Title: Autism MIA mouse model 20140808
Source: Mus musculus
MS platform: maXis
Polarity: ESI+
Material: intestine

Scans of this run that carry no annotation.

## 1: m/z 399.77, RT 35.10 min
#1 126.02: 68
#2 136.12: 62
#3 158.54: 65
#4 181.69: 54
#5 184.08: 68
#6 258.04: 62
#7 295.20: 52
#8 296.19: 54
#9 311.21: 59
#10 312.09: 82
#11 313.20: 55
#12 321.21: 55
#13 339.22: 100
#14 340.22: 62
#15 350.29: 61
#16 357.22: 76
#17 379.78: 57
#18 399.77: 59

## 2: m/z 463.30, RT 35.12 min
#1 90.31: 33
#2 142.03: 40
#3 155.00: 31
#4 173.03: 43
#5 181.04: 40
#6 205.89: 27
#7 270.48: 39
#8 282.61: 30
#9 299.06: 29
#10 299.14: 31
#11 321.22: 32
#12 339.20: 29
#13 377.73: 39
#14 396.89: 27
#15 404.28: 31
#16 423.30: 41
#17 449.20: 36
#18 463.30: 100

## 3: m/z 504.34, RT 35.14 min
#1 123.11: 35
#2 135.12: 37
#3 151.22: 31
#4 184.07: 54
#5 291.16: 37
#6 307.54: 42
#7 322.87: 31
#8 328.17: 33
#9 333.80: 32
#10 362.27: 35
#11 365.31: 63
#12 434.79: 50
#13 439.41: 32
#14 441.24: 38
#15 459.22: 31
#16 501.31: 30
#17 502.31: 100
#18 502.34: 39

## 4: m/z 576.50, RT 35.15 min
#1 148.00: 42
#2 245.90: 33
#3 291.08: 36
#4 300.60: 35
#5 383.13: 41
#6 387.36: 44
#7 411.77: 46
#8 412.77: 51
#9 421.26: 33
#10 421.79: 36
#11 422.29: 35
#12 432.84: 34
#13 504.34: 38
#14 559.37: 37
#15 574.29: 43
#16 576.39: 99
#17 576.50: 100
#18 576.79: 43

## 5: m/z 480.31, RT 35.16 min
#1 97.10: 36
#2 124.02: 42
#3 135.12: 46
#4 138.18: 41
#5 288.27: 43
#6 308.29: 36
#7 322.98: 34
#8 339.29: 100
#9 340.29: 50
#10 342.26: 40
#11 381.74: 34
#12 392.49: 42
#13 420.28: 37
#14 425.79: 37
#15 462.30: 57
#16 463.29: 40
#17 480.30: 40
#18 480.38: 39

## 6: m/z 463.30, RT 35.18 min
#1 55.57: 19
#2 98.98: 20
#3 221.99: 25
#4 262.05: 21
#5 280.66: 22
#6 285.03: 28
#7 299.14: 23
#8 339.22: 21
#9 345.21: 23
#10 352.68: 26
#11 381.30: 21
#12 395.34: 29
#13 404.78: 31
#14 423.29: 35
#15 443.74: 26
#16 446.33: 22
#17 463.30: 100
#18 463.36: 23

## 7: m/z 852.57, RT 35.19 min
#1 135.12: 44
#2 146.98: 34
#3 154.01: 30
#4 167.83: 31
#5 184.07: 100
#6 207.99: 35
#7 226.95: 31
#8 292.10: 39
#9 306.99: 35
#10 343.20: 38
#11 410.29: 36
#12 782.55: 58
#13 783.57: 31
#14 784.47: 35
#15 786.98: 31
#16 802.49: 36
#17 809.62: 31
#18 852.56: 72

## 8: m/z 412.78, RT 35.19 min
#1 138.53: 18
#2 184.07: 22
#3 269.22: 18
#4 321.22: 80
#5 328.16: 25
#6 337.21: 38
#7 339.22: 100
#8 340.22: 40
#9 347.51: 18
#10 357.23: 39
#11 358.24: 31
#12 358.72: 23
#13 365.23: 21
#14 410.25: 20
#15 410.46: 30
#16 410.49: 21
#17 412.82: 21
#18 412.85: 20

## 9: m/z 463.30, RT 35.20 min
#1 142.03: 40
#2 143.09: 41
#3 164.02: 34
#4 184.06: 38
#5 222.90: 38
#6 225.04: 42
#7 240.02: 52
#8 240.93: 41
#9 292.31: 43
#10 314.28: 42
#11 322.20: 37
#12 329.72: 37
#13 333.64: 43
#14 381.28: 38
#15 403.31: 35
#16 448.27: 40
#17 461.28: 38
#18 463.30: 100

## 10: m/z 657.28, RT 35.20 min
#1 104.10: 15
#2 115.08: 10
#3 170.16: 13
#4 191.13: 10
#5 241.14: 11
#6 299.14: 45
#7 299.19: 12
#8 338.09: 13
#9 371.16: 100
#10 372.17: 17
#11 372.48: 12
#12 511.25: 10
#13 522.76: 11
#14 528.81: 11
#15 633.42: 10
#16 655.32: 11
#17 655.37: 13
#18 657.28: 15

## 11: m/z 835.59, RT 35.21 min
#1 125.00: 25
#2 161.12: 17
#3 184.08: 100
#4 184.11: 24
#5 235.15: 19
#6 300.88: 16
#7 362.75: 16
#8 393.27: 15
#9 394.33: 28
#10 468.37: 17
#11 469.26: 15
#12 504.36: 18
#13 519.37: 18
#14 627.51: 16
#15 666.43: 16
#16 745.99: 17
#17 775.52: 18
#18 835.59: 18

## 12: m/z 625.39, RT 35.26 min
#1 163.19: 23
#2 205.15: 20
#3 208.22: 19
#4 228.09: 25
#5 331.10: 20
#6 335.06: 21
#7 346.22: 18
#8 361.28: 18
#9 363.28: 18
#10 364.24: 20
#11 439.09: 20
#12 474.85: 20
#13 487.87: 21
#14 513.78: 20
#15 518.76: 26
#16 545.33: 18
#17 625.39: 100
#18 625.47: 22

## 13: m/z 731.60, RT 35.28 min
#1 57.24: 10
#2 72.38: 10
#3 93.71: 9
#4 95.81: 7
#5 128.84: 8
#6 138.07: 7
#7 167.31: 9
#8 183.19: 7
#9 184.07: 100
#10 184.82: 7
#11 185.08: 11
#12 322.07: 7
#13 405.31: 7
#14 651.29: 7
#15 678.50: 8
#16 727.58: 7
#17 728.51: 17
#18 731.61: 24

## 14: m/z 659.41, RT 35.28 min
#1 146.98: 32
#2 175.61: 36
#3 283.67: 34
#4 299.14: 42
#5 300.14: 30
#6 371.16: 39
#7 372.18: 32
#8 381.35: 29
#9 411.78: 29
#10 483.38: 28
#11 483.49: 38
#12 517.39: 38
#13 524.26: 27
#14 530.37: 35
#15 560.35: 28
#16 562.33: 30
#17 657.38: 29
#18 659.42: 100

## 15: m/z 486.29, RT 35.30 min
#1 59.63: 29
#2 97.04: 24
#3 137.58: 23
#4 176.99: 21
#5 313.28: 26
#6 327.28: 26
#7 392.23: 21
#8 413.98: 20
#9 427.26: 32
#10 443.26: 63
#11 443.33: 30
#12 444.25: 26
#13 445.26: 38
#14 447.25: 20
#15 447.32: 21
#16 455.85: 21
#17 470.30: 25
#18 486.29: 100

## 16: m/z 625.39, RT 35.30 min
#1 89.58: 20
#2 169.20: 12
#3 177.13: 14
#4 180.97: 18
#5 199.09: 13
#6 261.13: 12
#7 288.92: 13
#8 363.28: 18
#9 444.53: 15
#10 531.14: 19
#11 569.27: 14
#12 578.81: 17
#13 621.44: 14
#14 622.89: 14
#15 623.28: 13
#16 623.34: 15
#17 625.38: 100
#18 625.47: 18

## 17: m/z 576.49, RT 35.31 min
#1 167.98: 62
#2 190.03: 63
#3 233.18: 67
#4 282.27: 62
#5 294.19: 60
#6 413.77: 76
#7 420.77: 83
#8 421.74: 65
#9 422.77: 55
#10 476.34: 56
#11 480.71: 60
#12 504.38: 58
#13 506.40: 62
#14 538.29: 56
#15 554.56: 67
#16 555.25: 56
#17 573.44: 100
#18 576.49: 88

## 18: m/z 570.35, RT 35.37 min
#1 61.88: 34
#2 104.11: 29
#3 191.88: 33
#4 253.14: 31
#5 263.26: 31
#6 281.12: 25
#7 365.27: 27
#8 371.68: 30
#9 383.09: 31
#10 432.59: 31
#11 438.26: 31
#12 447.26: 26
#13 506.82: 29
#14 511.27: 57
#15 512.29: 45
#16 526.29: 27
#17 570.35: 100
#18 570.41: 25

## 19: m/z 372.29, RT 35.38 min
#1 177.11: 26
#2 180.96: 46
#3 191.05: 42
#4 255.22: 22
#5 268.29: 31
#6 303.18: 37
#7 306.02: 32
#8 307.74: 33
#9 326.27: 32
#10 352.34: 44
#11 355.29: 36
#12 370.40: 43
#13 372.16: 32
#14 372.30: 100

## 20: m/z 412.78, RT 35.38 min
#1 149.13: 30
#2 162.97: 31
#3 163.03: 28
#4 180.95: 28
#5 184.07: 32
#6 185.00: 27
#7 190.99: 33
#8 271.31: 35
#9 299.08: 29
#10 339.23: 100
#11 343.19: 28
#12 345.20: 31
#13 355.94: 27
#14 357.24: 56
#15 367.22: 33
#16 384.20: 29
#17 403.29: 33
#18 409.77: 27

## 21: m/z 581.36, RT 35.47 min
#1 104.12: 13
#2 115.92: 14
#3 239.12: 16
#4 299.14: 100
#5 300.13: 12
#6 315.19: 11
#7 339.23: 14
#8 371.23: 13
#9 415.32: 12
#10 448.85: 12
#11 452.84: 14
#12 469.25: 11
#13 477.76: 12
#14 504.34: 12
#15 522.48: 17
#16 578.50: 19
#17 579.50: 16
#18 581.36: 61

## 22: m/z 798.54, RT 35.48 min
#1 184.07: 100
#2 185.08: 20
#3 313.41: 20
#4 469.36: 20
#5 527.73: 20
#6 533.34: 20
#7 619.47: 83
#8 631.46: 23
#9 654.53: 32
#10 701.91: 24
#11 773.55: 22
#12 776.46: 20
#13 782.56: 24
#14 786.60: 71
#15 787.60: 26
#16 794.56: 33
#17 795.58: 25
#18 798.55: 48

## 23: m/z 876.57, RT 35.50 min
#1 111.04: 36
#2 146.98: 38
#3 158.09: 43
#4 265.96: 45
#5 436.43: 37
#6 443.25: 38
#7 457.21: 49
#8 473.26: 36
#9 486.32: 37
#10 504.94: 45
#11 625.51: 44
#12 626.52: 41
#13 749.49: 39
#14 805.78: 37
#15 808.58: 100
#16 824.64: 46
#17 874.55: 41
#18 876.56: 70

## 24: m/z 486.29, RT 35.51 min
#1 60.42: 10
#2 67.05: 12
#3 71.27: 10
#4 115.03: 9
#5 131.09: 10
#6 146.00: 10
#7 149.72: 11
#8 176.99: 21
#9 177.12: 10
#10 195.00: 9
#11 286.13: 10
#12 443.25: 39
#13 444.25: 20
#14 483.33: 15
#15 483.93: 11
#16 484.35: 11
#17 484.48: 12
#18 486.30: 100

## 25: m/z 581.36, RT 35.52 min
#1 166.10: 21
#2 184.07: 28
#3 198.09: 24
#4 240.91: 19
#5 271.60: 21
#6 287.55: 21
#7 299.14: 100
#8 310.32: 20
#9 357.25: 29
#10 413.29: 28
#11 413.77: 27
#12 507.82: 20
#13 555.26: 24
#14 578.51: 30
#15 579.33: 21
#16 579.51: 21
#17 579.55: 22
#18 581.37: 81

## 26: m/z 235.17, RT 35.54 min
#1 66.87: 28
#2 70.63: 23
#3 122.06: 29
#4 123.04: 24
#5 133.01: 26
#6 160.16: 4
#7 163.07: 27
#8 165.06: 26
#9 179.11: 29
#10 211.15: 19
#11 213.14: 36
#12 235.10: 6
#13 235.13: 36
#14 235.17: 100
#15 235.39: 14
#16 235.52: 13

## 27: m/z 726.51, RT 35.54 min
#1 80.36: 31
#2 105.11: 31
#3 131.58: 27
#4 133.18: 26
#5 149.14: 30
#6 154.40: 33
#7 184.07: 64
#8 203.05: 28
#9 363.27: 27
#10 379.16: 26
#11 386.91: 28
#12 462.33: 26
#13 474.96: 31
#14 528.44: 37
#15 723.53: 37
#16 723.57: 33
#17 724.54: 45
#18 726.50: 100

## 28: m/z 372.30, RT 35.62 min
#1 124.11: 46
#2 137.05: 36
#3 223.23: 37
#4 233.16: 41
#5 256.89: 29
#6 293.18: 28
#7 311.20: 53
#8 316.63: 40
#9 324.88: 31
#10 343.96: 38
#11 354.33: 40
#12 359.28: 37
#13 369.34: 37
#14 370.04: 29
#15 370.10: 43
#16 370.41: 35
#17 370.42: 29
#18 372.29: 100

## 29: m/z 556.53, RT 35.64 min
#1 108.23: 32
#2 135.11: 32
#3 141.11: 32
#4 254.33: 32
#5 264.27: 76
#6 282.28: 42
#7 300.29: 70
#8 311.18: 38
#9 318.31: 34
#10 336.50: 36
#11 380.74: 32
#12 418.32: 34
#13 518.49: 44
#14 518.54: 32
#15 538.51: 100
#16 554.87: 34
#17 556.33: 34
#18 556.54: 90

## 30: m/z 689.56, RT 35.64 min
#1 70.97: 47
#2 104.10: 40
#3 114.74: 39
#4 147.11: 34
#5 177.10: 51
#6 184.07: 100
#7 285.17: 45
#8 319.25: 46
#9 496.35: 32
#10 511.26: 32
#11 518.75: 44
#12 532.32: 36
#13 535.35: 36
#14 549.49: 61
#15 616.32: 43
#16 648.15: 41
#17 686.51: 34
#18 689.57: 61

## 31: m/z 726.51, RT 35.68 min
#1 146.98: 62
#2 147.49: 35
#3 151.26: 33
#4 180.61: 32
#5 184.07: 96
#6 184.09: 29
#7 361.27: 43
#8 361.32: 39
#9 446.76: 32
#10 521.44: 31
#11 543.43: 37
#12 584.50: 38
#13 594.51: 31
#14 596.39: 33
#15 666.56: 29
#16 667.45: 28
#17 723.53: 28
#18 726.52: 100

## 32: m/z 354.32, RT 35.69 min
#1 95.09: 27
#2 129.07: 38
#3 135.07: 29
#4 135.12: 36
#5 156.02: 34
#6 184.07: 44
#7 240.25: 35
#8 240.92: 43
#9 264.26: 46
#10 295.28: 36
#11 313.32: 36
#12 313.91: 34
#13 322.76: 33
#14 331.30: 100
#15 332.30: 27
#16 343.76: 38
#17 354.31: 89
#18 354.40: 32

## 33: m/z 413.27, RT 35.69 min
#1 48.89: 52
#2 247.25: 37
#3 257.23: 43
#4 267.27: 38
#5 300.88: 42
#6 321.22: 37
#7 322.20: 36
#8 331.27: 38
#9 337.20: 46
#10 339.22: 100
#11 344.20: 47
#12 347.23: 48
#13 355.07: 35
#14 358.24: 37
#15 359.23: 40
#16 392.27: 55
#17 411.29: 40
#18 413.26: 63

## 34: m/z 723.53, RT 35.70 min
#1 146.98: 100
#2 159.11: 54
#3 184.07: 86
#4 193.16: 48
#5 325.88: 51
#6 361.28: 60
#7 362.29: 49
#8 390.84: 53
#9 466.26: 50
#10 502.80: 49
#11 585.50: 85
#12 585.59: 50
#13 654.39: 53
#14 678.59: 54
#15 719.58: 70
#16 719.99: 56
#17 720.57: 84
#18 721.47: 52

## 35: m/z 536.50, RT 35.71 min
#1 145.59: 57
#2 184.07: 78
#3 264.23: 51
#4 264.27: 88
#5 272.15: 64
#6 299.14: 71
#7 339.21: 57
#8 341.31: 60
#9 344.24: 53
#10 426.17: 53
#11 448.24: 68
#12 459.33: 56
#13 473.27: 51
#14 520.49: 64
#15 532.38: 54
#16 533.34: 57
#17 534.40: 61
#18 536.36: 100

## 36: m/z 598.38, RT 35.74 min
#1 184.08: 35
#2 198.97: 39
#3 199.02: 49
#4 207.12: 32
#5 219.11: 45
#6 231.09: 54
#7 257.13: 32
#8 340.35: 32
#9 388.23: 43
#10 419.72: 46
#11 421.29: 32
#12 425.35: 37
#13 469.31: 47
#14 588.13: 33
#15 594.50: 32
#16 595.40: 49
#17 596.39: 39
#18 598.39: 100

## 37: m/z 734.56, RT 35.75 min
#1 89.63: 9
#2 109.07: 9
#3 120.97: 17
#4 125.00: 13
#5 129.10: 11
#6 157.25: 10
#7 180.11: 10
#8 184.07: 100
#9 185.08: 13
#10 259.18: 10
#11 313.28: 11
#12 548.44: 9
#13 714.63: 11
#14 731.26: 10
#15 731.61: 22
#16 732.56: 37
#17 732.60: 21
#18 734.57: 56

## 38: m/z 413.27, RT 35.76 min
#1 78.46: 35
#2 87.26: 37
#3 93.99: 39
#4 172.53: 34
#5 180.95: 32
#6 200.00: 34
#7 209.08: 32
#8 300.88: 32
#9 301.14: 35
#10 311.33: 38
#11 321.19: 33
#12 337.20: 33
#13 339.21: 100
#14 357.24: 34
#15 368.88: 36
#16 388.36: 35
#17 400.83: 39
#18 413.27: 58

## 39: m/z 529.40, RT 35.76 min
#1 104.10: 27
#2 122.50: 27
#3 164.01: 40
#4 176.99: 31
#5 234.17: 33
#6 322.87: 30
#7 327.28: 29
#8 342.30: 30
#9 346.88: 30
#10 365.30: 50
#11 400.26: 26
#12 421.29: 40
#13 490.39: 27
#14 527.33: 32
#15 529.18: 35
#16 529.27: 29
#17 529.32: 27
#18 529.40: 100

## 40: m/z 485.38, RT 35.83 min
#1 128.19: 27
#2 130.05: 65
#3 199.95: 30
#4 222.10: 34
#5 227.90: 30
#6 268.17: 28
#7 313.30: 27
#8 341.29: 30
#9 353.27: 44
#10 365.15: 28
#11 385.27: 31
#12 450.34: 35
#13 462.19: 33
#14 482.81: 36
#15 483.36: 29
#16 485.28: 50
#17 485.30: 39
#18 485.39: 100

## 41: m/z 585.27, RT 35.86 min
#1 74.65: 14
#2 131.44: 11
#3 135.11: 12
#4 159.40: 13
#5 162.08: 13
#6 207.99: 12
#7 211.08: 10
#8 215.19: 12
#9 243.15: 15
#10 244.15: 12
#11 286.41: 12
#12 297.13: 11
#13 299.14: 100
#14 299.18: 13
#15 300.14: 60
#16 545.35: 11
#17 566.40: 12
#18 585.28: 14

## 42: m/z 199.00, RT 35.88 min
#1 87.11: 42
#2 130.97: 56
#3 132.96: 34
#4 138.97: 34
#5 144.64: 29
#6 148.98: 40
#7 149.21: 32
#8 150.98: 50
#9 156.98: 43
#10 157.09: 52
#11 158.96: 33
#12 160.97: 34
#13 174.97: 87
#14 175.98: 38
#15 178.99: 36
#16 184.10: 53
#17 199.00: 100
#18 199.12: 30

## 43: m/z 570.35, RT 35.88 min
#1 71.80: 42
#2 129.06: 41
#3 178.11: 37
#4 226.95: 35
#5 270.28: 38
#6 277.19: 33
#7 341.15: 31
#8 353.67: 29
#9 399.77: 33
#10 404.25: 51
#11 467.25: 28
#12 481.84: 33
#13 499.35: 31
#14 554.53: 37
#15 567.18: 34
#16 568.26: 46
#17 570.26: 28
#18 570.35: 100

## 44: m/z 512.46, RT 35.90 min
#1 52.60: 26
#2 125.00: 21
#3 159.91: 23
#4 173.02: 24
#5 265.26: 24
#6 284.23: 22
#7 285.80: 22
#8 302.09: 26
#9 309.99: 24
#10 377.75: 27
#11 407.26: 23
#12 492.48: 25
#13 493.47: 25
#14 495.26: 24
#15 509.37: 21
#16 510.87: 31
#17 512.47: 100
#18 512.78: 23

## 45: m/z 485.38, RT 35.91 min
#1 71.76: 22
#2 95.09: 13
#3 121.07: 17
#4 130.05: 19
#5 135.11: 13
#6 173.13: 13
#7 187.36: 20
#8 221.09: 15
#9 227.91: 17
#10 331.14: 13
#11 376.80: 17
#12 394.84: 17
#13 422.21: 22
#14 441.29: 13
#15 470.30: 13
#16 471.34: 14
#17 485.30: 18
#18 485.38: 100

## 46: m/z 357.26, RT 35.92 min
#1 74.87: 16
#2 96.70: 20
#3 129.07: 20
#4 184.07: 17
#5 238.15: 18
#6 268.30: 15
#7 269.57: 16
#8 294.27: 14
#9 296.29: 15
#10 306.34: 14
#11 307.28: 14
#12 324.75: 27
#13 330.82: 22
#14 333.29: 15
#15 351.33: 15
#16 357.16: 31
#17 357.26: 100
#18 357.32: 25

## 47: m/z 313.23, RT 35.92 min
#1 73.41: 4
#2 95.08: 33
#3 109.07: 20
#4 125.10: 18
#5 129.21: 27
#6 135.06: 20
#7 137.91: 9
#8 200.16: 18
#9 208.65: 35
#10 231.12: 20
#11 233.11: 28
#12 285.65: 28
#13 311.23: 21
#14 313.06: 17
#15 313.24: 100
#16 313.37: 17
#17 313.62: 14

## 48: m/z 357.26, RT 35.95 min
#1 67.73: 34
#2 142.03: 28
#3 174.10: 40
#4 184.08: 46
#5 197.84: 28
#6 242.15: 33
#7 259.08: 27
#8 264.31: 30
#9 265.27: 41
#10 288.92: 32
#11 289.17: 24
#12 314.29: 30
#13 314.36: 50
#14 331.31: 32
#15 355.19: 35
#16 355.27: 36
#17 355.43: 39
#18 357.26: 100

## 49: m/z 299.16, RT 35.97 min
#1 104.72: 11
#2 123.11: 14
#3 126.51: 12
#4 140.52: 20
#5 141.02: 16
#6 147.56: 10
#7 150.65: 9
#8 231.12: 17
#9 256.26: 33
#10 262.23: 8
#11 264.87: 9
#12 295.20: 12
#13 297.16: 21
#14 299.16: 100

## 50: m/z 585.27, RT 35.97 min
#1 54.27: 11
#2 88.12: 10
#3 142.83: 12
#4 196.24: 11
#5 200.06: 9
#6 220.99: 10
#7 228.14: 11
#8 241.70: 11
#9 271.15: 9
#10 286.14: 9
#11 291.08: 10
#12 297.12: 10
#13 299.14: 100
#14 300.14: 29
#15 341.30: 16
#16 397.36: 9
#17 583.29: 9
#18 585.25: 10

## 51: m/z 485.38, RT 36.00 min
#1 130.05: 29
#2 146.60: 36
#3 166.11: 44
#4 173.13: 25
#5 218.81: 34
#6 250.98: 32
#7 282.10: 30
#8 282.72: 29
#9 322.87: 22
#10 341.29: 27
#11 390.86: 24
#12 392.84: 23
#13 472.17: 38
#14 482.72: 26
#15 483.32: 35
#16 485.28: 27
#17 485.38: 100
#18 485.78: 32

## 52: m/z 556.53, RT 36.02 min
#1 120.97: 29
#2 146.98: 56
#3 160.11: 30
#4 197.07: 32
#5 218.23: 29
#6 264.27: 100
#7 282.28: 41
#8 315.45: 28
#9 417.30: 42
#10 418.32: 34
#11 506.50: 30
#12 518.50: 30
#13 526.33: 30
#14 536.50: 54
#15 537.51: 31
#16 538.52: 29
#17 539.51: 30
#18 556.53: 43

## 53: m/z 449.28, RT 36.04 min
#1 79.72: 16
#2 106.94: 21
#3 139.10: 25
#4 149.02: 30
#5 159.01: 24
#6 165.09: 22
#7 231.05: 29
#8 239.15: 21
#9 269.91: 26
#10 281.31: 18
#11 365.29: 16
#12 381.32: 15
#13 390.22: 21
#14 399.78: 33
#15 420.77: 32
#16 445.79: 23
#17 449.18: 19
#18 449.29: 100

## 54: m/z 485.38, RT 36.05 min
#1 133.09: 38
#2 152.53: 31
#3 184.07: 20
#4 322.87: 33
#5 324.92: 27
#6 342.31: 25
#7 377.29: 28
#8 378.25: 33
#9 420.86: 23
#10 423.75: 21
#11 443.25: 30
#12 468.35: 30
#13 482.35: 25
#14 483.39: 40
#15 483.49: 26
#16 485.28: 90
#17 485.38: 100
#18 485.43: 43

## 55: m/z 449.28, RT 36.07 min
#1 95.43: 28
#2 187.09: 24
#3 191.00: 18
#4 199.10: 20
#5 211.08: 22
#6 220.11: 18
#7 225.07: 21
#8 248.20: 23
#9 264.93: 18
#10 278.15: 17
#11 329.19: 16
#12 390.29: 17
#13 395.23: 25
#14 429.10: 20
#15 438.81: 14
#16 446.28: 14
#17 449.21: 19
#18 449.29: 100

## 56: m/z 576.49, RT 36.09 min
#1 121.01: 27
#2 148.01: 31
#3 151.82: 25
#4 166.09: 39
#5 183.02: 26
#6 184.07: 47
#7 188.11: 30
#8 193.09: 32
#9 260.06: 27
#10 280.94: 28
#11 293.36: 25
#12 340.23: 27
#13 455.24: 27
#14 502.52: 24
#15 504.27: 25
#16 574.50: 25
#17 576.49: 100
#18 576.88: 27

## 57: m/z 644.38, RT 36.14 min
#1 94.71: 37
#2 106.07: 35
#3 188.09: 66
#4 206.10: 70
#5 282.28: 39
#6 294.08: 39
#7 294.12: 32
#8 341.31: 84
#9 386.29: 34
#10 531.42: 43
#11 560.34: 69
#12 574.85: 33
#13 578.49: 51
#14 608.38: 51
#15 626.37: 61
#16 628.60: 56
#17 629.58: 43
#18 644.38: 100

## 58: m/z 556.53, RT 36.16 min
#1 109.10: 31
#2 135.12: 27
#3 150.98: 29
#4 215.97: 24
#5 256.29: 30
#6 264.27: 88
#7 282.28: 40
#8 283.28: 45
#9 353.31: 25
#10 407.14: 26
#11 417.30: 29
#12 518.50: 56
#13 536.50: 100
#14 537.50: 41
#15 538.52: 34
#16 539.52: 40
#17 554.38: 29
#18 556.54: 68

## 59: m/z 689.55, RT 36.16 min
#1 98.99: 14
#2 102.07: 19
#3 125.00: 17
#4 135.00: 14
#5 140.64: 17
#6 184.07: 100
#7 185.08: 15
#8 219.16: 27
#9 222.10: 17
#10 289.18: 14
#11 407.32: 14
#12 431.49: 17
#13 436.29: 18
#14 528.30: 15
#15 620.36: 14
#16 652.31: 13
#17 689.37: 16
#18 689.56: 48

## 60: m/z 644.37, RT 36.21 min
#1 92.09: 46
#2 184.08: 47
#3 188.11: 49
#4 223.16: 48
#5 230.09: 39
#6 291.97: 48
#7 341.30: 63
#8 482.33: 39
#9 516.82: 48
#10 518.82: 43
#11 523.30: 45
#12 543.32: 43
#13 608.35: 59
#14 613.41: 43
#15 626.35: 94
#16 628.60: 57
#17 629.60: 59
#18 644.37: 100
